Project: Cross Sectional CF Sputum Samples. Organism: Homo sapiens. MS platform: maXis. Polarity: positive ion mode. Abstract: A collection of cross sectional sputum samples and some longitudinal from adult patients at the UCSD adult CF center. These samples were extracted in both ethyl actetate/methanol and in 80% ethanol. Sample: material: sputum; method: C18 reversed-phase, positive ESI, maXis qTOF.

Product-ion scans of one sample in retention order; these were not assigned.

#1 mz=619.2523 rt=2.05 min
{"peak_list": [[601.2615, 35], [577.2702, 36], [540.0029, 100], [460.1904, 36], [443.9985, 38], [443.0440, 35], [436.0756, 38], [393.9707, 38], [388.0287, 43], [353.9756, 35], [289.9472, 36], [288.0041, 37], [284.0304, 33], [269.9313, 39], [243.1072, 35], [241.1122, 47], [215.1424, 64], [199.0763, 35], [197.1355, 40], [155.1204, 44], [134.0658, 36], [102.0562, 38]]}

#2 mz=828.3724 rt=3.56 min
{"peak_list": [[711.2986, 28], [640.2559, 49], [587.2809, 19], [559.2356, 24], [525.2273, 29], [455.1910, 22], [454.1909, 100], [427.1974, 34], [426.1988, 84], [375.1943, 32], [375.1201, 18], [365.1287, 17], [341.1090, 59], [292.1107, 20], [286.1328, 22], [277.1137, 24], [274.0912, 37], [229.1528, 21], [187.1115, 25], [187.0714, 48], [136.0780, 26], [101.8876, 18]]}

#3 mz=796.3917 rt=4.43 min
{"peak_list": [[694.3740, 15], [569.2404, 17], [568.2383, 34], [541.2367, 14], [530.2748, 17], [493.2474, 15], [492.2441, 27], [464.7820, 13], [463.1763, 13], [438.2052, 23], [437.2541, 18], [437.2014, 62], [302.1491, 24], [230.1568, 23], [229.1550, 100], [216.0988, 22], [213.0857, 75], [202.0822, 20], [188.0726, 13], [177.0826, 13], [128.0808, 13], [86.0941, 23]]}

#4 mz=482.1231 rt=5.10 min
{"peak_list": [[331.9455, 9], [302.1367, 11], [297.0501, 12], [296.0940, 9], [296.0575, 21], [295.0575, 100], [261.0746, 15], [250.1720, 9], [249.0746, 11], [224.0144, 18], [215.1075, 10], [206.0476, 14], [200.1408, 9], [191.0367, 14], [190.0319, 37], [180.0417, 17], [176.0216, 24], [173.0745, 13], [142.0314, 24], [131.0335, 11], [114.0378, 10], [112.0769, 10]]}

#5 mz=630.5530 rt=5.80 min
{"peak_list": [[452.8387, 4], [350.2308, 4], [345.2779, 17], [344.3307, 6], [344.2741, 42], [343.2721, 100], [343.2286, 5], [341.2548, 5], [339.1188, 4], [311.2762, 7], [310.2693, 32], [261.1017, 5], [253.1268, 4], [234.1655, 4], [229.2123, 4], [185.0912, 5], [184.0784, 4], [164.9164, 4], [148.0769, 4], [136.0620, 6], [135.0067, 5], [120.0806, 5]]}

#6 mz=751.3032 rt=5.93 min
{"peak_list": [[666.1755, 14], [466.7770, 11], [444.2669, 11], [441.2427, 11], [439.1943, 14], [438.2017, 31], [437.1942, 100], [391.9586, 11], [378.1698, 12], [374.7910, 11], [337.1081, 16], [336.3059, 16], [333.8752, 11], [303.1203, 11], [288.2439, 12], [245.1324, 20], [187.1061, 13], [184.0733, 11], [181.0621, 11], [151.0134, 11], [136.0754, 16], [110.0615, 11]]}

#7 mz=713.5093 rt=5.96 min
{"peak_list": [[594.0939, 2], [437.2009, 2], [399.1067, 2], [344.2227, 2], [341.8590, 2], [301.3143, 3], [300.3081, 25], [299.3050, 100], [297.9669, 2], [297.2924, 4], [283.2810, 6], [282.2773, 23], [281.2659, 2], [280.2634, 4], [274.9813, 2], [244.0988, 2], [225.0381, 2], [177.1012, 2], [141.0991, 2], [98.9872, 2], [84.0814, 2], [69.0566, 2]]}

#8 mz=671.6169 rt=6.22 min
{"peak_list": [[634.9954, 6], [616.1840, 7], [496.2367, 9], [438.2002, 17], [437.1907, 9], [428.1794, 7], [349.3100, 10], [348.3064, 26], [347.3013, 100], [322.9638, 7], [318.8508, 8], [315.1699, 7], [282.2799, 6], [272.1702, 6], [235.1096, 8], [185.1644, 6], [157.1151, 6], [150.9891, 6], [138.0565, 6], [119.0838, 6], [117.0900, 7], [109.0296, 7]]}

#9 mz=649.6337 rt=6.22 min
{"peak_list": [[532.2890, 6], [495.3411, 6], [437.1898, 23], [353.2322, 7], [347.3066, 6], [343.1689, 6], [337.1038, 9], [328.2835, 6], [326.3257, 20], [325.3204, 100], [325.2758, 9], [325.1897, 8], [309.2969, 10], [308.2927, 36], [274.3291, 7], [250.1723, 5], [249.1514, 6], [226.1589, 6], [201.0532, 6], [201.0137, 6], [134.0154, 7], [101.0747, 8]]}

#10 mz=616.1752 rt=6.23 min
{"peak_list": [[616.1750, 100], [558.1627, 22], [557.1655, 63], [521.1119, 13], [496.2428, 30], [475.8748, 12], [457.2321, 13], [437.2403, 12], [437.1942, 31], [381.1759, 12], [361.2765, 12], [348.3077, 11], [347.3012, 34], [338.2774, 29], [337.2726, 18], [325.3260, 23], [308.2946, 12], [294.1953, 13], [285.2549, 11], [273.0860, 11], [201.1265, 13], [76.0650, 15]]}

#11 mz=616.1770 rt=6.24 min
{"peak_list": [[616.1762, 100], [614.1797, 17], [613.0274, 14], [559.1686, 16], [558.1858, 16], [557.1590, 55], [471.1812, 15], [438.1951, 22], [435.1882, 14], [415.2147, 14], [382.1233, 15], [379.0209, 15], [347.3013, 30], [344.9755, 15], [339.2837, 16], [339.1995, 14], [337.2704, 32], [300.1223, 15], [288.1996, 21], [193.0974, 17], [156.1398, 13], [145.0614, 14]]}

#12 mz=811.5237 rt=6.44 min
{"peak_list": [[750.4926, 12], [747.3319, 12], [731.5103, 13], [685.3159, 14], [650.2133, 12], [522.2468, 12], [497.0636, 13], [495.0232, 16], [479.3153, 12], [476.2433, 14], [463.2194, 12], [438.1996, 24], [437.1938, 78], [399.3269, 23], [398.3153, 58], [397.3179, 100], [337.2729, 12], [317.3262, 13], [255.0599, 14], [254.0450, 12], [184.0729, 53], [94.8677, 12]]}

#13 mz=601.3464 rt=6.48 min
{"peak_list": [[542.3221, 11], [483.2476, 11], [425.2757, 7], [361.2761, 6], [341.1755, 9], [337.0974, 8], [325.1659, 8], [324.1622, 36], [323.2672, 6], [323.1589, 100], [303.2433, 8], [275.1262, 6], [262.8971, 7], [241.0875, 6], [197.0146, 7], [186.9864, 6], [165.0593, 6], [164.9929, 8], [115.0766, 8], [104.1028, 7], [87.0453, 8], [86.0989, 7]]}

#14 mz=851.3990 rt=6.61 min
{"peak_list": [[811.3535, 6], [808.9977, 9], [808.0006, 12], [613.5342, 6], [591.2431, 7], [518.3175, 15], [491.0937, 6], [459.2806, 6], [459.2402, 7], [439.2260, 11], [439.1900, 16], [438.1927, 36], [437.1931, 100], [435.2046, 7], [344.1931, 7], [327.3402, 6], [303.1169, 7], [276.1295, 8], [270.0131, 6], [245.9298, 7], [211.0423, 6], [110.0698, 6]]}

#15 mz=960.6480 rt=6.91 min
{"peak_list": [[916.0963, 4], [544.3350, 11], [524.3627, 8], [523.3572, 36], [523.2642, 5], [522.3538, 100], [505.3391, 7], [504.3821, 4], [504.3383, 9], [502.3195, 7], [502.2840, 5], [482.3559, 27], [480.3431, 14], [474.8987, 5], [446.2128, 4], [414.8456, 4], [243.0761, 6], [184.1106, 4], [184.0717, 14], [149.0605, 4], [105.1081, 5], [104.1059, 16]]}

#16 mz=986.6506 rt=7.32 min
{"peak_list": [[506.3112, 2], [505.3102, 2], [504.3735, 2], [504.3012, 25], [484.3324, 5], [483.3252, 35], [482.3229, 100], [465.3155, 10], [464.3124, 23], [461.2583, 5], [443.2525, 2], [422.2663, 3], [421.2696, 9], [343.3091, 3], [342.3637, 2], [342.3075, 13], [341.3042, 42], [310.3079, 3], [265.2452, 2], [261.1367, 2], [216.0598, 3], [204.2589, 2]]}

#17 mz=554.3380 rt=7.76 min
{"peak_list": [[554.3400, 68], [499.3108, 16], [493.2462, 12], [429.6739, 12], [409.2808, 15], [408.2761, 27], [407.2751, 58], [367.3297, 12], [358.1878, 34], [357.1853, 91], [278.2545, 12], [239.1257, 11], [230.1404, 11], [212.1314, 23], [211.1650, 16], [211.1315, 100], [198.9728, 11], [187.0603, 21], [175.0333, 19], [169.0477, 16], [146.9832, 11], [117.0943, 11]]}

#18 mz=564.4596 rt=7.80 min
{"peak_list": [[564.4594, 100], [556.6149, 18], [479.3450, 12], [447.3262, 13], [411.2016, 11], [393.1752, 12], [379.1766, 11], [337.2029, 14], [336.2217, 11], [330.1584, 15], [321.2073, 23], [286.2793, 12], [270.2793, 87], [221.1216, 23], [213.1090, 13], [191.1491, 15], [184.0735, 13], [175.1118, 14], [152.1537, 12], [145.0636, 14], [133.0641, 13], [111.0479, 12]]}

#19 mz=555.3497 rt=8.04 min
{"peak_list": [[555.3486, 100], [544.8369, 10], [437.2436, 10], [410.2894, 10], [409.2932, 39], [385.2140, 27], [384.9927, 11], [376.1935, 10], [367.2204, 21], [358.1873, 10], [357.1877, 27], [310.2381, 10], [296.0623, 12], [291.1980, 13], [259.0695, 10], [242.8287, 10], [239.1611, 31], [224.0979, 12], [211.1302, 31], [184.0745, 12], [175.1490, 10], [140.1102, 12]]}

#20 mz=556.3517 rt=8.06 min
{"peak_list": [[556.3511, 99], [538.3646, 11], [533.4957, 13], [437.1935, 12], [418.3152, 14], [411.2949, 16], [410.2902, 45], [409.2911, 100], [385.2189, 23], [357.1884, 93], [307.1953, 12], [280.1844, 11], [273.8716, 13], [255.2281, 24], [245.1356, 11], [240.1595, 12], [239.1618, 18], [211.1287, 68], [169.0515, 26], [153.1315, 14], [137.1307, 14], [122.0632, 12]]}

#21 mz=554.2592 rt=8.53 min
{"peak_list": [[554.2588, 100], [518.3385, 9], [495.2926, 6], [479.5854, 8], [421.1856, 7], [420.2530, 7], [420.1797, 9], [419.1873, 21], [397.7102, 7], [325.2041, 7], [304.9181, 7], [270.2715, 6], [254.1338, 7], [233.0780, 8], [215.1282, 8], [172.1184, 7], [140.1149, 8], [138.8167, 8], [120.0903, 7], [119.0831, 16], [89.0618, 8], [88.0852, 10]]}

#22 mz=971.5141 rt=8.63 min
{"peak_list": [[780.5695, 4], [767.5751, 5], [758.9191, 5], [717.2202, 4], [685.3940, 4], [661.3021, 6], [660.4490, 6], [660.2811, 10], [659.2862, 49], [637.3082, 7], [586.4218, 5], [523.3878, 4], [511.6843, 4], [423.2207, 4], [421.2600, 4], [338.1098, 10], [337.1025, 32], [336.2205, 15], [335.2179, 100], [316.1376, 4], [205.0849, 4], [184.0839, 5]]}

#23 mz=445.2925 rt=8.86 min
{"peak_list": [[445.2907, 100], [417.2392, 14], [402.1950, 11], [401.3064, 11], [396.3005, 12], [389.2309, 11], [388.2100, 12], [334.1689, 19], [333.1692, 27], [322.1823, 11], [268.2722, 12], [231.2064, 10], [202.1232, 11], [190.0190, 11], [181.0865, 10], [151.0772, 13], [149.9651, 10], [141.9446, 11], [132.1169, 13], [109.0680, 18], [86.0975, 13], [83.0475, 11]]}

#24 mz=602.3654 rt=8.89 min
{"peak_list": [[602.3664, 100], [543.3476, 20], [542.3438, 34], [491.2477, 11], [482.3216, 15], [431.2301, 10], [430.2214, 13], [426.2610, 10], [370.2047, 11], [334.1591, 11], [310.1689, 16], [293.1550, 14], [292.1530, 49], [275.1462, 14], [274.1456, 21], [256.1355, 12], [247.1453, 15], [246.1486, 15], [228.1367, 28], [219.1438, 15], [161.0693, 10], [138.0583, 11]]}

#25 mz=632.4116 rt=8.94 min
{"peak_list": [[632.4129, 40], [630.3930, 31], [576.3596, 15], [575.3523, 42], [572.3894, 16], [520.2819, 13], [516.3329, 14], [515.3368, 15], [463.2327, 38], [460.2571, 14], [403.2085, 23], [378.2480, 15], [377.2378, 22], [311.1117, 14], [271.1091, 14], [270.1110, 23], [269.1015, 100], [251.0898, 54], [233.0818, 19], [206.0896, 17], [205.0887, 29], [62.0516, 13]]}

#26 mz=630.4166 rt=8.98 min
{"peak_list": [[497.3828, 13], [467.1768, 13], [348.1411, 14], [341.2933, 15], [327.2318, 33], [308.1505, 24], [272.1167, 13], [270.1015, 17], [269.1020, 100], [262.1439, 13], [252.0951, 23], [251.0888, 71], [233.0797, 19], [223.0973, 24], [216.1417, 15], [207.1275, 13], [205.0831, 27], [187.0753, 15], [175.7915, 14], [161.0893, 13], [147.1158, 13], [131.0882, 12]]}

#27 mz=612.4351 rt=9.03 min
{"peak_list": [[554.3693, 40], [553.3634, 50], [542.3114, 13], [391.2570, 13], [332.1453, 13], [328.2253, 29], [327.2273, 100], [306.1309, 15], [278.1885, 14], [262.2823, 22], [253.2601, 13], [228.0824, 14], [218.8707, 18], [208.1360, 16], [195.1194, 14], [184.0733, 14], [158.9695, 17], [138.0543, 27], [137.1053, 14], [123.1132, 12], [104.1081, 15], [84.0869, 17]]}

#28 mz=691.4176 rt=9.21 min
{"peak_list": [[691.4185, 100], [665.7404, 6], [572.4052, 6], [447.1885, 12], [445.1855, 13], [327.2077, 6], [313.2602, 6], [308.0782, 6], [283.2944, 6], [280.1234, 9], [279.1541, 6], [279.1200, 8], [249.1610, 6], [226.8711, 6], [204.1573, 6], [189.0774, 7], [185.0752, 6], [184.0726, 28], [135.1131, 8], [123.1132, 6], [108.0501, 6], [98.0599, 8]]}

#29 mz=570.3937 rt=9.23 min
{"peak_list": [[528.3405, 20], [527.4558, 12], [527.3478, 45], [509.3369, 10], [496.3461, 11], [381.2963, 11], [348.1398, 10], [270.1013, 13], [269.0958, 15], [264.1657, 14], [252.0949, 21], [251.0907, 100], [236.0861, 10], [233.0784, 10], [223.0987, 14], [205.1054, 16], [205.0853, 41], [189.0883, 15], [187.0682, 10], [177.1277, 13], [176.9921, 18], [145.9968, 10]]}

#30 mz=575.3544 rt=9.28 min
{"peak_list": [[575.3543, 100], [573.3866, 16], [517.3346, 8], [516.3278, 9], [515.3328, 10], [464.2344, 18], [463.2312, 30], [460.2669, 9], [403.2064, 12], [351.1054, 8], [348.1362, 13], [291.0811, 14], [270.1075, 8], [269.0938, 23], [251.0874, 18], [233.0778, 10], [221.1114, 8], [205.0826, 9], [188.0783, 8], [177.0987, 8], [159.0831, 9], [83.0963, 8]]}

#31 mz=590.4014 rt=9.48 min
{"peak_list": [[590.4008, 100], [587.9608, 17], [587.5494, 20], [480.2709, 17], [479.2727, 19], [478.2698, 25], [367.1547, 16], [366.1427, 14], [310.3202, 15], [284.3019, 13], [253.0667, 16], [221.1170, 13], [209.0727, 16], [184.0757, 13], [176.0576, 13], [173.0505, 13], [158.9718, 16], [133.0940, 13], [125.0016, 13], [104.1089, 15], [98.9851, 14], [86.0983, 15]]}

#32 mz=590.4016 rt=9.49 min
{"peak_list": [[590.4043, 100], [588.5496, 21], [587.5493, 28], [572.4194, 8], [529.3564, 8], [503.0695, 9], [479.2705, 18], [478.2791, 17], [461.6765, 9], [418.2220, 9], [366.1499, 22], [322.1607, 8], [315.0854, 9], [285.1342, 8], [254.0800, 8], [253.0671, 8], [250.1158, 8], [222.1146, 10], [177.0881, 8], [167.9839, 8], [163.0430, 8], [83.0637, 9]]}

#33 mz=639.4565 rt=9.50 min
{"peak_list": [[637.3949, 25], [562.4083, 12], [451.2891, 12], [450.2816, 18], [394.2412, 15], [392.2805, 13], [380.7803, 12], [377.2184, 17], [376.2072, 21], [321.1528, 24], [320.1481, 53], [302.1340, 31], [298.1627, 16], [280.1519, 100], [278.1403, 13], [263.1458, 16], [262.1454, 21], [234.1457, 12], [221.1350, 20], [134.8867, 11], [133.0822, 15], [117.0900, 12]]}

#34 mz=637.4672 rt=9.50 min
{"peak_list": [[577.4528, 12], [562.4130, 20], [527.3932, 11], [452.3032, 17], [450.2880, 23], [394.2137, 22], [377.2169, 13], [376.2088, 41], [366.3080, 11], [358.1957, 11], [322.1609, 15], [321.2230, 10], [321.1510, 32], [320.1477, 100], [309.1887, 11], [280.1526, 62], [265.1683, 10], [256.1324, 10], [246.1422, 14], [234.1553, 10], [135.1015, 11], [133.1149, 12]]}

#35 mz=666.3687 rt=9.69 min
{"peak_list": [[664.4316, 12], [663.4648, 17], [663.4049, 28], [623.3115, 9], [622.3163, 65], [621.3098, 100], [565.2384, 19], [547.3181, 9], [523.6249, 8], [509.1823, 36], [509.1339, 8], [497.3923, 9], [453.1188, 18], [433.1581, 12], [335.1791, 9], [279.1219, 13], [223.0495, 10], [217.0985, 9], [213.1184, 12], [177.0882, 9], [138.0540, 10], [124.0867, 10]]}

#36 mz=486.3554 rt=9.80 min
{"peak_list": [[486.3550, 100], [375.2322, 17], [374.6833, 4], [374.2288, 39], [302.2024, 4], [281.0701, 4], [263.1079, 4], [262.1045, 10], [258.2796, 4], [254.2794, 4], [244.0889, 4], [223.1109, 6], [218.1211, 4], [196.1228, 3], [191.2153, 3], [177.1064, 4], [169.1063, 4], [167.0707, 18], [150.0988, 4], [126.9226, 4], [111.0826, 4], [93.0775, 8]]}

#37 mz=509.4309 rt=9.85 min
{"peak_list": [[506.5684, 50], [482.5152, 55], [457.4106, 57], [433.2539, 68], [377.2004, 47], [339.3241, 46], [327.3297, 48], [308.1792, 48], [282.3160, 48], [254.2866, 100], [251.1794, 51], [222.0760, 50], [208.0612, 59], [193.9271, 48], [184.8885, 50], [133.0850, 47], [131.0814, 51], [123.1175, 55], [121.0966, 56], [113.1338, 52], [97.1015, 56], [81.0684, 61]]}

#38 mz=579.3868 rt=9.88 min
{"peak_list": [[579.3848, 100], [577.4744, 18], [577.4260, 13], [577.3634, 93], [511.7115, 13], [468.2605, 17], [467.2606, 26], [466.2442, 19], [465.2407, 13], [465.0613, 14], [451.3768, 16], [435.2591, 13], [413.3216, 13], [409.1774, 17], [363.1835, 20], [353.2100, 14], [240.9305, 13], [216.0564, 14], [169.1660, 17], [141.0483, 16], [132.9865, 13], [107.0811, 13]]}

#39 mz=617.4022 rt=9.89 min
{"peak_list": [[617.4005, 100], [615.4613, 7], [516.3582, 6], [512.1657, 6], [507.2875, 17], [506.2773, 10], [505.2764, 51], [394.1503, 11], [393.1561, 8], [376.3208, 7], [326.2877, 6], [285.1409, 6], [257.1151, 7], [236.1018, 6], [231.2002, 7], [223.1586, 6], [216.9251, 6], [193.0506, 6], [184.8886, 7], [168.9876, 7], [124.0900, 6], [91.9190, 6]]}

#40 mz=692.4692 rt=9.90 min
{"peak_list": [[692.4722, 100], [690.5234, 15], [690.4880, 17], [689.5206, 22], [689.4639, 17], [634.4597, 13], [633.4493, 17], [632.4468, 47], [612.4667, 10], [610.4554, 13], [498.3414, 11], [358.1775, 8], [264.2627, 9], [228.0900, 20], [184.0734, 12], [182.0802, 9], [167.0448, 8], [164.0701, 10], [125.0996, 9], [124.1166, 8], [111.9844, 8], [99.1079, 12]]}

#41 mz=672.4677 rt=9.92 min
{"peak_list": [[610.4670, 27], [452.3363, 22], [409.2233, 26], [353.1587, 55], [340.2059, 22], [338.3435, 34], [303.3054, 26], [298.0999, 23], [297.0974, 100], [284.1474, 37], [279.0856, 85], [277.1130, 28], [264.2674, 32], [251.0854, 26], [243.0642, 28], [239.0912, 49], [237.0759, 22], [236.0911, 22], [235.0941, 49], [233.0781, 43], [207.0995, 25], [189.0927, 24]]}

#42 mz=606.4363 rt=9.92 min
{"peak_list": [[606.4338, 100], [494.3077, 24], [466.2241, 15], [434.2883, 25], [392.2417, 20], [391.2553, 36], [383.1768, 14], [364.2486, 18], [326.0223, 16], [309.3287, 14], [305.1510, 22], [304.1794, 17], [279.1301, 18], [278.1554, 19], [276.1604, 45], [259.1663, 14], [258.1556, 20], [252.8365, 16], [217.1198, 19], [147.1280, 14], [115.0747, 15], [98.1052, 17]]}

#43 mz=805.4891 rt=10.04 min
{"peak_list": [[802.6611, 20], [731.4082, 28], [675.3484, 40], [624.4991, 30], [623.4963, 21], [621.3103, 21], [620.2980, 24], [619.2810, 55], [582.2371, 24], [581.2444, 37], [563.2258, 39], [528.3081, 30], [527.3983, 21], [527.2979, 75], [472.2411, 46], [471.2378, 79], [415.1712, 100], [361.2805, 26], [267.1268, 31], [184.0746, 97], [163.1101, 33], [146.9846, 21]]}

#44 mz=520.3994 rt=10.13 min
{"peak_list": [[408.2783, 19], [382.3259, 18], [326.2860, 27], [322.2031, 22], [297.1521, 26], [296.1525, 36], [278.1389, 18], [271.2890, 17], [270.3076, 27], [267.1581, 22], [251.1470, 28], [250.1777, 17], [250.1445, 100], [232.1332, 32], [218.1226, 17], [191.1074, 44], [190.1213, 33], [174.0512, 17], [149.1156, 18], [149.0973, 32], [98.0461, 18], [90.9762, 17]]}

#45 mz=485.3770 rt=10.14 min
{"peak_list": [[485.3781, 23], [483.5401, 20], [482.5312, 31], [431.3778, 14], [327.2930, 27], [326.3381, 25], [326.2872, 100], [310.2628, 14], [283.2443, 13], [268.2995, 28], [260.9962, 13], [257.1120, 14], [226.2488, 15], [172.0810, 25], [130.0752, 15], [128.0383, 15], [116.0534, 21], [116.0149, 15], [102.0384, 18], [97.0977, 15], [95.0867, 16], [86.0948, 13]]}

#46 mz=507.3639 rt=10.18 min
{"peak_list": [[507.3626, 100], [505.3488, 27], [486.0066, 14], [445.1964, 14], [426.1996, 12], [397.3023, 12], [395.2349, 30], [394.2256, 14], [393.2298, 15], [343.1615, 12], [323.2858, 12], [310.9391, 12], [294.3105, 13], [286.3105, 13], [239.0737, 15], [222.9866, 15], [190.1231, 13], [171.1397, 23], [147.1136, 14], [141.0578, 14], [114.0874, 14], [89.0600, 13]]}

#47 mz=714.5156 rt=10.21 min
{"peak_list": [[481.2550, 9], [480.3527, 9], [397.3224, 9], [381.1486, 9], [339.2874, 28], [325.0925, 10], [308.1470, 13], [296.9014, 9], [289.1479, 9], [279.0883, 14], [263.0900, 12], [251.0880, 17], [226.0816, 9], [225.0713, 9], [184.0738, 100], [177.1148, 9], [157.1179, 10], [142.8983, 11], [133.0852, 10], [130.0975, 28], [129.1068, 11], [109.0963, 9]]}

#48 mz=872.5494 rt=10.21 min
{"peak_list": [[872.5507, 100], [815.5765, 9], [813.5444, 20], [812.5406, 10], [806.5696, 12], [793.5817, 8], [792.5811, 16], [756.5425, 9], [746.5076, 9], [578.3807, 9], [507.2860, 9], [479.4121, 8], [391.1961, 22], [390.9764, 9], [390.1965, 29], [345.2237, 9], [246.1363, 8], [208.1104, 8], [207.1193, 10], [184.0752, 17], [176.0713, 10], [125.0020, 10]]}

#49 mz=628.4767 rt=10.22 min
{"peak_list": [[341.3743, 14], [331.3414, 13], [286.8790, 13], [282.1356, 18], [264.1222, 12], [255.2252, 12], [251.1638, 13], [243.2472, 12], [238.0664, 12], [226.0801, 15], [225.0748, 100], [214.1090, 14], [193.0699, 12], [189.0509, 14], [183.0794, 16], [163.0405, 16], [162.0647, 12], [158.9620, 12], [151.0747, 12], [149.0632, 13], [89.0637, 13], [67.9642, 18]]}

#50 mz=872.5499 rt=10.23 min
{"peak_list": [[872.5496, 100], [870.5546, 15], [813.5533, 11], [812.5371, 17], [806.5432, 12], [792.6814, 11], [792.5809, 12], [778.2465, 12], [747.4951, 9], [741.5582, 9], [506.2696, 10], [505.2253, 10], [464.2557, 10], [452.0527, 10], [447.2533, 21], [446.2541, 14], [391.1942, 14], [374.1798, 9], [346.1288, 10], [326.1804, 9], [287.1282, 11], [242.2715, 9]]}

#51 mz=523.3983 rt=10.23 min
{"peak_list": [[521.3810, 81], [520.5886, 48], [382.3341, 61], [319.1634, 39], [296.1476, 41], [265.1812, 45], [250.1446, 100], [232.1389, 43], [225.0735, 50], [207.0662, 71], [192.1182, 41], [191.1019, 76], [184.8859, 45], [176.8263, 48], [165.1617, 50], [163.0735, 47], [161.0578, 44], [137.1308, 85], [135.0864, 39], [113.0979, 47], [107.0893, 48], [84.0850, 59]]}

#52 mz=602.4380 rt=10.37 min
{"peak_list": [[602.4376, 100], [600.4226, 41], [545.3751, 25], [493.2776, 14], [490.3085, 24], [488.2971, 36], [433.2554, 20], [411.3154, 12], [411.2681, 11], [337.2018, 44], [299.1763, 13], [281.1420, 17], [256.0866, 12], [243.0875, 31], [227.0868, 13], [226.0826, 17], [225.0772, 90], [207.0644, 52], [189.0528, 16], [158.9720, 13], [155.0712, 12], [93.0680, 13]]}

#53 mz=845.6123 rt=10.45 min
{"peak_list": [[845.6091, 100], [842.5569, 14], [780.5560, 12], [723.5226, 11], [634.1652, 11], [617.4121, 11], [614.4329, 18], [596.4766, 12], [383.3258, 12], [379.1014, 14], [337.0947, 11], [298.1014, 13], [297.1009, 17], [287.1555, 11], [279.0832, 17], [253.1212, 12], [185.0738, 11], [184.0735, 26], [157.9287, 12], [157.1029, 14], [146.9811, 12], [126.1291, 11]]}

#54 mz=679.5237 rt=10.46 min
{"peak_list": [[679.5334, 18], [614.4408, 25], [522.4032, 18], [521.3911, 48], [484.3598, 35], [466.3181, 15], [465.3305, 25], [438.3360, 15], [410.2776, 17], [400.2355, 15], [392.2654, 36], [391.2571, 100], [389.9898, 17], [297.1407, 15], [290.2422, 15], [279.2702, 18], [279.1349, 42], [269.9872, 16], [264.2643, 15], [251.1385, 15], [196.8614, 16], [165.1234, 15]]}

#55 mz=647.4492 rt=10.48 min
{"peak_list": [[647.4489, 100], [632.6402, 12], [545.4116, 7], [537.3184, 8], [536.3262, 16], [535.3231, 32], [517.3121, 16], [512.9974, 7], [507.6714, 7], [421.0024, 8], [405.1862, 7], [282.2750, 11], [265.2711, 9], [264.2694, 27], [254.0677, 13], [217.1121, 7], [210.0758, 7], [191.0702, 11], [164.0800, 8], [153.0550, 8], [147.0071, 7], [83.0491, 7]]}

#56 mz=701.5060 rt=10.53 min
{"peak_list": [[701.5042, 100], [589.3823, 8], [563.5326, 8], [520.3499, 10], [426.7369, 9], [399.3293, 8], [339.2918, 19], [315.2970, 8], [302.1378, 8], [299.0593, 8], [256.1356, 10], [241.0446, 9], [224.1010, 9], [219.1029, 8], [207.0647, 8], [203.1275, 8], [185.0643, 8], [184.0721, 28], [135.0807, 8], [124.1011, 9], [119.0890, 20], [107.9695, 9]]}

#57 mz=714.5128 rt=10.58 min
{"peak_list": [[569.4078, 15], [424.2684, 20], [409.1974, 16], [339.2865, 20], [335.1100, 17], [307.0851, 31], [295.1497, 15], [289.1501, 21], [289.1088, 15], [285.0977, 25], [267.0869, 29], [265.0679, 24], [264.1010, 16], [261.0764, 15], [259.8860, 16], [249.0699, 23], [246.7319, 19], [193.0871, 18], [184.0716, 100], [173.0742, 16], [156.0679, 19], [147.0845, 17]]}

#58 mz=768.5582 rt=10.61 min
{"peak_list": [[768.5638, 10], [766.5759, 14], [726.5102, 9], [709.5145, 17], [708.5035, 12], [707.4891, 12], [607.5432, 9], [605.3011, 10], [511.3793, 9], [379.2291, 9], [316.1911, 9], [294.9862, 9], [226.9455, 9], [226.0397, 10], [194.1295, 10], [184.0729, 100], [164.0104, 18], [162.9797, 9], [138.9808, 11], [124.9908, 9], [120.9675, 9], [109.1024, 10]]}

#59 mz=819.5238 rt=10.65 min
{"peak_list": [[819.5215, 100], [817.5687, 23], [816.5561, 17], [814.5586, 12], [760.5204, 12], [759.5082, 9], [551.5123, 7], [510.3150, 11], [479.2687, 7], [398.1830, 11], [392.1725, 8], [323.1098, 15], [319.1285, 8], [287.0896, 7], [283.1193, 25], [281.1010, 12], [259.1053, 12], [185.0756, 11], [184.0738, 33], [159.9513, 10], [139.1451, 8], [86.0912, 7]]}

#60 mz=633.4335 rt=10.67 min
{"peak_list": [[633.4321, 100], [599.6566, 12], [585.5294, 12], [573.4199, 12], [530.7872, 12], [523.3096, 17], [522.3529, 12], [522.3091, 17], [521.3031, 66], [447.4081, 15], [368.2633, 12], [347.1696, 14], [296.3231, 15], [251.1279, 14], [241.0659, 13], [240.0524, 13], [219.0594, 14], [158.9799, 17], [138.9014, 14], [113.1362, 16], [95.8541, 13], [88.9139, 19]]}

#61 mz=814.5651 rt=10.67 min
{"peak_list": [[755.5493, 18], [629.5615, 17], [453.2456, 20], [436.2237, 16], [380.1675, 22], [379.1727, 60], [363.1573, 20], [362.1660, 16], [361.1651, 14], [341.3053, 13], [324.1148, 36], [323.1124, 100], [305.0977, 23], [293.1729, 24], [283.1133, 22], [259.1024, 19], [250.2767, 14], [237.1079, 13], [200.1387, 15], [185.0716, 13], [184.0728, 51], [146.9836, 14]]}

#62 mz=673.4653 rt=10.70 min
{"peak_list": [[673.4658, 100], [605.3901, 9], [562.3422, 15], [535.3771, 10], [526.2904, 9], [481.3864, 9], [404.3713, 9], [299.0979, 9], [282.2789, 9], [264.8615, 9], [264.2732, 20], [263.1239, 11], [248.1710, 10], [236.1203, 10], [230.0898, 9], [189.1599, 10], [176.0689, 10], [163.1425, 11], [162.0424, 9], [147.0114, 9], [137.1172, 10], [135.1204, 10]]}

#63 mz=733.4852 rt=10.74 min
{"peak_list": [[733.4852, 100], [731.5377, 11], [730.5117, 15], [673.4584, 19], [621.3670, 15], [391.2513, 6], [370.2261, 6], [360.0009, 8], [354.1626, 10], [323.1120, 8], [297.1016, 7], [280.0934, 11], [279.0828, 10], [273.0994, 6], [239.0849, 8], [208.1016, 6], [194.0990, 6], [185.0715, 7], [184.0725, 79], [124.9997, 10], [108.0150, 6], [76.9588, 6]]}
